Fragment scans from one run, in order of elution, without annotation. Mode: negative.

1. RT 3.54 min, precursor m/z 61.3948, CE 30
61.3933 / 67
61.3974 / 41
61.4206 / 13
61.5775 / 14
61.8523 / 100

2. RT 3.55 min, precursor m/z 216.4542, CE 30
61.9871 / 30
80.0464 / 7
116.1148 / 7
122.8935 / 8
124.8901 / 96
170.8829 / 32
188.8937 / 100

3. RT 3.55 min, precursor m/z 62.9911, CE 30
62.9841 / 100
62.9910 / 31

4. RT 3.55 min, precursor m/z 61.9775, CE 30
61.9870 / 100

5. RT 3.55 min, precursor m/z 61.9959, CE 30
61.9870 / 100

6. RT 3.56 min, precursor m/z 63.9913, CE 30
63.9913 / 100

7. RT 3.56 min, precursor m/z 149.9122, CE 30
103.9191 / 100

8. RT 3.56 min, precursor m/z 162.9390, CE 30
61.9871 / 100
116.9197 / 13

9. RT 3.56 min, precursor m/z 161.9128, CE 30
61.9871 / 2
115.9196 / 100
161.9129 / 30

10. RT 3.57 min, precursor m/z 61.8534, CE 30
61.9870 / 100

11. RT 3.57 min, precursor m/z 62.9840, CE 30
62.9841 / 100
62.9910 / 30

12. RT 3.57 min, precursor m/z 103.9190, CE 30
103.9191 / 100

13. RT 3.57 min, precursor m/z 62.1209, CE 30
61.9870 / 100

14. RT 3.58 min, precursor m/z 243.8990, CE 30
61.9871 / 100
103.9191 / 6
105.9233 / 2
149.9123 / 2
151.9153 / 4
197.9062 / 44
215.9200 / 4
243.8995 / 39

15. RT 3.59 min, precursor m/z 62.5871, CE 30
61.9870 / 100
62.9840 / 3
62.9911 / 1

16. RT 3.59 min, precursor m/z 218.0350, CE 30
88.0392 / 100
146.0815 / 85
172.0470 / 50

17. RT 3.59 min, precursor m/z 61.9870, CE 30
61.9870 / 100

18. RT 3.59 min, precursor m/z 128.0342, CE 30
65.8941 / 1
66.2509 / 1
73.2976 / 1
103.0187 / 1
128.0343 / 100

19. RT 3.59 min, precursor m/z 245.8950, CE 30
61.9871 / 100
199.9013 / 39
245.8949 / 36

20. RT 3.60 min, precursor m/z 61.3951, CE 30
61.3930 / 39
61.3970 / 50
61.4203 / 10
61.5906 / 23
61.8529 / 100

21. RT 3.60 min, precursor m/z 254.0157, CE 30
61.9871 / 100
161.9128 / 5

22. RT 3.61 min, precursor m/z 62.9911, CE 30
62.9841 / 100
62.9910 / 32

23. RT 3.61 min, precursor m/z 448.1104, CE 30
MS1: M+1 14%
61.9871 / 100

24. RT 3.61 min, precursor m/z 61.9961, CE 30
61.9870 / 100

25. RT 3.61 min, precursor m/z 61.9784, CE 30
61.9870 / 100

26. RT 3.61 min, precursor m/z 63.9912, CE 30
63.9913 / 100

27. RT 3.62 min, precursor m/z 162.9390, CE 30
61.9871 / 100
116.9198 / 9

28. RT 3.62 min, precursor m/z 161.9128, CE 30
61.9871 / 2
115.9196 / 100
161.9128 / 33

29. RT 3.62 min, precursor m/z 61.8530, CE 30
61.9870 / 100

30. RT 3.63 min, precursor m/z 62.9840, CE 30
62.9841 / 100
62.9909 / 31

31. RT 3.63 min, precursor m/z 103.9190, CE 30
103.9191 / 100

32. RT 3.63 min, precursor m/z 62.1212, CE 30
61.9870 / 100

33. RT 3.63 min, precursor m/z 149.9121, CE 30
103.9191 / 100

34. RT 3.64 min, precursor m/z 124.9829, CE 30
58.3993 / 3
61.9871 / 100
66.6526 / 3
78.9701 / 3
99.3118 / 3

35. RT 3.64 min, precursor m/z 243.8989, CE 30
61.9871 / 100
103.9191 / 5
149.9122 / 3
151.9141 / 4
197.9062 / 45
215.9203 / 4
243.8996 / 43

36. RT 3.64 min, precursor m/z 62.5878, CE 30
61.9869 / 100
62.9839 / 3
62.9910 / 1

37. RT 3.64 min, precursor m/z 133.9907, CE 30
80.9640 / 100
133.9908 / 21

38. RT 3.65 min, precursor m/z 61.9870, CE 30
61.9870 / 100

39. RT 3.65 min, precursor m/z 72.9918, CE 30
72.9918 / 100

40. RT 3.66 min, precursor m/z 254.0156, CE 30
61.9871 / 100

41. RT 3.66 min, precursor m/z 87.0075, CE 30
59.0126 / 6
67.1558 / 3
87.0076 / 100

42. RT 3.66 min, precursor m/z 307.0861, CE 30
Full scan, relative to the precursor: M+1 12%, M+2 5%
59.0125 / 16
96.9589 / 62
167.1072 / 1
175.0243 / 2
227.1288 / 37
307.0861 / 100

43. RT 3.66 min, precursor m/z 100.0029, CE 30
72.9918 / 100

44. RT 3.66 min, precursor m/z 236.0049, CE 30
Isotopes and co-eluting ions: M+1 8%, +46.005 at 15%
61.9870 / 100
142.9978 / 4
173.0082 / 5

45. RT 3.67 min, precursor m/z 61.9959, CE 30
61.9870 / 100

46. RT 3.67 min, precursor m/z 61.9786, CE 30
61.9870 / 100

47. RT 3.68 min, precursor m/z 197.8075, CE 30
61.9871 / 6
103.9193 / 2
160.8414 / 36
162.8383 / 100
197.8075 / 100

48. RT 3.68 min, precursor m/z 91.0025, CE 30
63.4629 / 80
76.0994 / 100
85.3993 / 79

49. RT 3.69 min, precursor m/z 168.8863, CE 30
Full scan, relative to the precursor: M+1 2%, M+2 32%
61.9871 / 10
122.8931 / 100

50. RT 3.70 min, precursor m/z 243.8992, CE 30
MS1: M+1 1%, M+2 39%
61.9871 / 100
103.9192 / 2
151.9127 / 3
197.9061 / 45
243.8995 / 38

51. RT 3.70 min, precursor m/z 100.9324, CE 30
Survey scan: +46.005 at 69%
59.0126 / 2
73.0283 / 2
100.9324 / 100

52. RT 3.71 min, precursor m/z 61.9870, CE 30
61.9870 / 100

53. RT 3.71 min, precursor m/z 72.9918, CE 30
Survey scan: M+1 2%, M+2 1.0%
72.9918 / 100

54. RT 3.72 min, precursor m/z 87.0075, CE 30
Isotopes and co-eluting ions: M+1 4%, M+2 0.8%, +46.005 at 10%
56.3948 / 4
58.2923 / 4
82.3364 / 4
87.0075 / 100

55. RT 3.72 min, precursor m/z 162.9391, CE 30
59.0125 / 10
61.9870 / 100
71.0125 / 3

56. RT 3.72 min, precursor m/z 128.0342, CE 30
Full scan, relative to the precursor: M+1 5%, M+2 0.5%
56.0717 / 1
82.0285 / 2
128.0343 / 100

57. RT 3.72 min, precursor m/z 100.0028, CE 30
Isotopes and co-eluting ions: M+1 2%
72.9918 / 100

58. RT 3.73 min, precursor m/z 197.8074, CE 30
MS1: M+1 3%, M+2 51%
61.9870 / 2
160.8414 / 32
162.8383 / 84
197.8076 / 100

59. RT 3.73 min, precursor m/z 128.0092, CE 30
82.0285 / 75
84.0442 / 15
128.0109 / 100

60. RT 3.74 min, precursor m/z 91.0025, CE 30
50.3621 / 94
50.5026 / 100

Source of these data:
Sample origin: Arabidopsis thaliana
Acquired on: Thermo Q Exactive HF hybrid Orbitrap
Run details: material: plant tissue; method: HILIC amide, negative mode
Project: Arabidopsis Nit1 knockout metabolomics
Accession: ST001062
